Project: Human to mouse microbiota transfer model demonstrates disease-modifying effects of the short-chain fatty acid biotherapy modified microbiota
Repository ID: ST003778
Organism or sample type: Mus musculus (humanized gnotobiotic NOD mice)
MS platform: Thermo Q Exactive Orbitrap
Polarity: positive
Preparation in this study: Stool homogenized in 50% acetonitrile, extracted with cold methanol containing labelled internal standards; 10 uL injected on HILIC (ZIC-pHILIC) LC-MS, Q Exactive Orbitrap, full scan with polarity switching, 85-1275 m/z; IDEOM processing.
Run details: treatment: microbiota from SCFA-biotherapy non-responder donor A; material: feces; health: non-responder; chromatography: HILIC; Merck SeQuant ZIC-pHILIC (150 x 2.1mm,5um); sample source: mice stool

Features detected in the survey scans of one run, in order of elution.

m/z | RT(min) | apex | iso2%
199.170 | 27.47 | 1.2e6 | -
698.544 | 27.47 | 1.2e6 | -
197.129 | 27.47 | 1.1e6 | -
155.118 | 27.47 | 1.1e6 | -
149.118 | 27.47 | 1.1e6 | -
360.181 | 27.49 | 2.8e6 | -
277.230 | 27.49 | 2.4e6 | -
234.186 | 27.49 | 1.7e6 | -
192.139 | 27.49 | 1.6e6 | -
272.259 | 27.49 | 1.2e6 | -
215.176 | 27.49 | 1.1e6 | -
329.006 | 27.49 | 1.1e6 | -
227.199 | 27.49 | 1.0e6 | -
214.181 | 27.49 | 9.7e5 | -
210.186 | 27.49 | 9.0e5 | -
144.139 | 27.50 | 2.9e6 | -
172.170 | 27.50 | 2.1e6 | -
228.232 | 27.50 | 1.7e6 | -
209.165 | 27.50 | 1.6e6 | -
85.064 | 27.50 | 1.2e6 | -
254.175 | 27.50 | 1.1e6 | -
365.207 | 27.50 | 9.3e5 | -
166.087 | 27.50 | 8.6e5 | -
222.149 | 27.52 | 3.2e6 | -
227.678 | 27.52 | 2.6e6 | -
217.108 | 27.52 | 2.1e6 | -
401.248 | 27.52 | 9.9e5 | -
186.186 | 27.52 | 9.7e5 | -
172.134 | 27.53 | 2.4e6 | -
114.092 | 27.53 | 1.7e6 | -
316.189 | 27.53 | 1.6e6 | -
243.207 | 27.53 | 1.3e6 | -
340.226 | 27.55 | 2.2e6 | -
453.410 | 27.55 | 1.7e6 | -
697.541 | 27.58 | 4.1e6 | -
340.294 | 27.58 | 1.7e6 | -
453.397 | 27.58 | 1.2e6 | -
338.342 | 27.58 | 8.7e5 | -
313.176 | 27.58 | 8.6e5 | -
351.251 | 27.59 | 4.3e6 | -
453.278 | 27.59 | 1.7e6 | -
123.056 | 27.59 | 1.6e6 | -
343.295 | 27.59 | 1.2e6 | -
256.155 | 27.59 | 9.4e5 | -
340.718 | 27.59 | 8.8e5 | -
405.199 | 27.61 | 1.1e6 | -
682.520 | 27.62 | 1.4e6 | -
340.328 | 27.62 | 1.1e6 | -
248.165 | 27.65 | 9.0e5 | -
340.303 | 27.67 | 2.3e6 | -
702.496 | 27.67 | 1.1e6 | -
225.197 | 27.68 | 2.9e6 | -
180.102 | 27.68 | 1.2e6 | -
340.339 | 27.68 | 1.1e6 | -
236.074 | 27.70 | 8.8e5 | -
150.113 | 27.79 | 9.4e5 | -
198.005 | 27.81 | 1.2e6 | -
340.327 | 27.82 | 9.2e5 | -
340.192 | 28.22 | 1.3e6 | -
340.316 | 28.24 | 1.0e6 | -
340.804 | 28.33 | 8.7e5 | -
112.087 | 28.36 | 1.1e6 | -
340.717 | 28.38 | 8.9e5 | -
331.254 | 28.39 | 2.8e6 | -
340.204 | 28.39 | 1.1e6 | -
701.494 | 28.42 | 3.5e6 | -
698.544 | 28.42 | 1.0e6 | -
331.756 | 28.45 | 1.4e6 | -
340.192 | 28.50 | 1.5e6 | -
340.316 | 28.50 | 9.4e5 | -
351.752 | 28.52 | 2.0e6 | -
151.033 | 29.26 | 1.7e6 | -
